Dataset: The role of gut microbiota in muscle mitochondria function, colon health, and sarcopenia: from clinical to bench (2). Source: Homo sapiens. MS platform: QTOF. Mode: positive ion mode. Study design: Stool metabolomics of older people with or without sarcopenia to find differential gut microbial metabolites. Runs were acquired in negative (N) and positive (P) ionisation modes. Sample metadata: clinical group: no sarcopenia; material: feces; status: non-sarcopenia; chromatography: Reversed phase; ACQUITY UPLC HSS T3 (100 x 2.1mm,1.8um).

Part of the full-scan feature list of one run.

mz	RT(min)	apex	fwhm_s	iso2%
219.133	1.61	4.6e2	7	-
192.101	1.61	4.5e2	9	-
199.192	1.63	7.8e2	3	-
191.022	1.63	5.1e2	38	-
135.011	1.63	4.1e2	3	-
152.071	1.63	2.7e2	3	-
141.040	1.64	8.3e2	72	-
128.951	1.64	4.1e2	17	-
211.108	1.64	3.7e2	4	-
206.081	1.64	3.5e2	7	-
180.087	1.64	3.3e2	4	-
331.110	1.64	3.1e2	3	-
200.091	1.64	2.6e2	4	-
143.070	1.64	1.1e3	11	-
645.244	1.64	8.5e2	5	-
441.196	1.64	6.9e2	5	-
150.092	1.64	6.8e2	8	-
185.081	1.64	6.0e2	6	-
279.142	1.64	5.4e2	8	-
158.082	1.64	3.9e2	9	-
138.092	1.64	3.8e2	8	-
96.962	1.64	3.3e2	15	-
127.075	1.64	3.1e2	5	-
674.169	1.65	1.1e3	6	-
155.070	1.65	4.0e2	16	-
136.923	1.65	3.6e2	3	-
70.981	1.66	9.5e2	45	-
722.199	1.66	5.4e2	5	-
115.952	1.66	4.8e2	28	-
171.966	1.67	6.9e2	31	-
221.102	1.67	5.4e2	6	-
132.958	1.67	4.6e2	68	-
139.075	1.67	3.7e2	3	-
190.988	1.67	3.4e2	19	-
227.930	1.67	2.8e2	7	-
126.999	1.67	2.8e2	5	-
272.937	1.67	2.8e2	8	-
224.092	1.68	5.9e2	6	-
260.160	1.68	5.9e2	5	-
289.939	1.68	4.6e2	13	-
94.041	1.68	3.3e2	9	-
150.055	1.69	1.0e3	4	-
157.974	1.69	8.6e2	40	-
635.300	1.69	7.5e2	8	-
53.020	1.69	6.4e2	30	-
104.993	1.69	4.4e2	12	-
87.925	1.69	3.1e2	9	-
229.154	1.69	2.8e2	4	-
168.983	1.69	2.5e2	3	-
203.139	1.69	9.9e2	5	-
226.117	1.69	5.9e2	5	-
69.516	1.69	4.8e2	21	-
156.978	1.69	4.3e2	93	-
331.949	1.69	4.1e2	14	-
70.943	1.69	3.8e2	5	-
200.022	1.69	2.9e2	6	-
218.081	1.70	6.2e2	6	-
209.092	1.70	6.0e2	4	-
216.101	1.70	4.5e2	6	-
132.080	1.70	3.5e2	5	-
193.097	1.71	7.6e2	5	-
222.087	1.71	4.5e2	4	-
158.020	1.71	3.5e2	4	-
119.035	1.71	3.3e2	2	-
145.008	1.72	6.6e2	33	-
252.123	1.72	6.1e2	3	-
117.057	1.72	2.5e2	3	-
222.112	1.73	6.7e2	5	-
170.997	1.73	4.5e2	4	-
136.924	1.73	4.3e2	17	-
189.124	1.73	3.9e2	3	-
112.953	1.74	7.6e2	16	-
170.002	1.74	6.2e2	4	-
171.981	1.74	4.5e2	36	-
187.083	1.74	4.3e2	4	-
153.979	1.74	4.1e2	35	-
100.944	1.74	3.8e2	29	-
189.992	1.74	3.6e2	27	-
61.527	1.74	3.1e2	5	-
217.038	1.74	9.0e2	4	-
180.102	1.75	7.2e2	11	-
69.995	1.75	6.3e2	99	-
219.133	1.75	5.1e2	6	-
649.278	1.75	4.1e2	5	-
180.979	1.76	1.1e3	31	-
70.958	1.76	9.5e2	80	-
125.026	1.76	5.8e2	94	-
134.060	1.76	4.9e2	8	-
249.082	1.76	4.6e2	11	-
476.232	1.76	3.6e2	9	-
326.146	1.77	4.1e2	3	-
213.063	1.77	3.5e2	6	-
158.937	1.78	4.9e2	66	-
483.193	1.79	5.9e2	5	-
212.091	1.79	3.9e2	3	-
227.092	1.79	3.9e2	2	-
248.077	1.79	3.9e2	3	-
286.036	1.79	3.4e2	2	-
497.162	1.80	1.0e3	4	-
624.284	1.80	9.3e2	3	-
175.007	1.80	7.5e2	4	-
267.029	1.80	6.6e2	5	-
280.026	1.80	6.1e2	3	-
369.111	1.80	5.8e2	2	-
188.068	1.80	5.3e2	3	-
210.050	1.80	5.2e2	4	-
116.070	1.80	4.0e2	11	-
105.070	1.80	3.8e2	2	-
423.097	1.80	3.5e2	2	-
802.276	1.80	2.6e2	2	-
236.128	1.81	1.1e3	4	-
226.107	1.81	7.8e2	4	-
105.045	1.81	7.6e2	4	-
780.295	1.81	7.4e2	4	-
339.040	1.81	6.6e2	4	-
659.213	1.81	6.0e2	11	-
786.335	1.81	5.8e2	3	-
316.060	1.81	4.4e2	4	-
123.044	1.81	4.2e2	5	-
113.060	1.81	4.0e2	21	-
241.069	1.81	3.3e2	3	-
197.997	1.81	2.7e2	3	-
158.081	1.82	5.8e2	9	-
183.032	1.82	4.8e2	3	-
645.245	1.82	4.1e2	8	-
257.035	1.82	3.8e2	2	-
383.102	1.82	3.8e2	2	-
521.180	1.83	6.7e2	6	-
267.133	1.83	5.8e2	8	-
81.070	1.83	5.4e2	14	-
465.156	1.83	5.4e2	5	-
127.075	1.83	4.1e2	8	-
390.652	1.83	3.9e2	4	-
335.134	1.84	8.4e2	4	-
199.107	1.84	5.7e2	4	-
434.190	1.84	3.8e2	3	-
188.128	1.85	6.4e2	3	-
211.107	1.85	5.4e2	5	-
110.035	1.85	4.8e2	3	-
445.130	1.85	3.1e2	3	-
227.101	1.86	1.1e3	4	-
805.291	1.86	1.0e3	5	-
310.176	1.86	7.0e2	4	-
189.124	1.86	5.3e2	5	-
1025.383	1.86	4.8e2	5	-
197.079	1.86	3.5e2	6	-
263.096	1.87	7.5e2	4	-
243.133	1.87	7.2e2	5	-
190.123	1.87	6.5e2	4	-
213.098	1.87	5.1e2	4	-
198.071	1.87	4.0e2	4	-
191.118	1.87	3.9e2	3	-
272.937	1.87	3.3e2	5	-
205.098	1.87	3.1e2	4	-
200.023	1.87	3.0e2	4	-
189.992	1.87	2.9e2	4	-
411.133	1.88	9.1e2	4	-
228.160	1.88	6.7e2	4	-
349.149	1.88	5.3e2	2	-
158.021	1.88	2.9e2	5	-
233.149	1.89	9.3e2	5	-
204.102	1.89	8.8e2	5	-
319.136	1.89	7.1e2	5	-
203.058	1.89	5.1e2	3	-
261.143	1.89	4.6e2	2	-
217.039	1.89	4.2e2	2	-
139.075	1.89	4.0e2	8	-
674.169	1.89	3.7e2	2	-
278.161	1.89	3.6e2	2	-
153.091	1.89	3.2e2	7	-
171.981	1.89	3.0e2	3	-
127.956	1.89	2.8e2	3	-
187.086	1.89	2.6e2	3	-
154.050	1.89	5.7e2	5	-
81.034	1.89	4.8e2	11	-
100.973	1.89	3.4e2	3	-
112.112	1.90	1.0e3	3	-
281.149	1.90	6.3e2	3	-
111.044	1.90	4.3e2	5	-
128.951	1.90	2.9e2	2	-
91.015	1.91	4.2e2	5	-
249.126	1.91	3.3e2	2	-
331.949	1.91	3.3e2	5	-
215.989	1.91	2.8e2	3	-
142.954	1.92	3.9e2	26	-
96.962	1.92	3.1e2	3	-
258.218	1.93	6.1e2	3	-
136.112	1.93	5.9e2	9	-
267.128	1.93	4.8e2	4	-
100.944	1.93	4.4e2	22	-
390.653	1.93	4.4e2	8	-
229.155	1.93	3.1e2	3	-
441.195	1.94	6.8e2	8	-
780.295	1.94	4.5e2	6	-
373.029	1.94	4.8e2	4	-
189.972	1.94	4.4e2	2	-
248.985	1.94	4.0e2	4	-
276.058	1.94	3.3e2	4	-
72.045	1.95	8.7e2	4	-
389.007	1.95	8.3e2	4	-
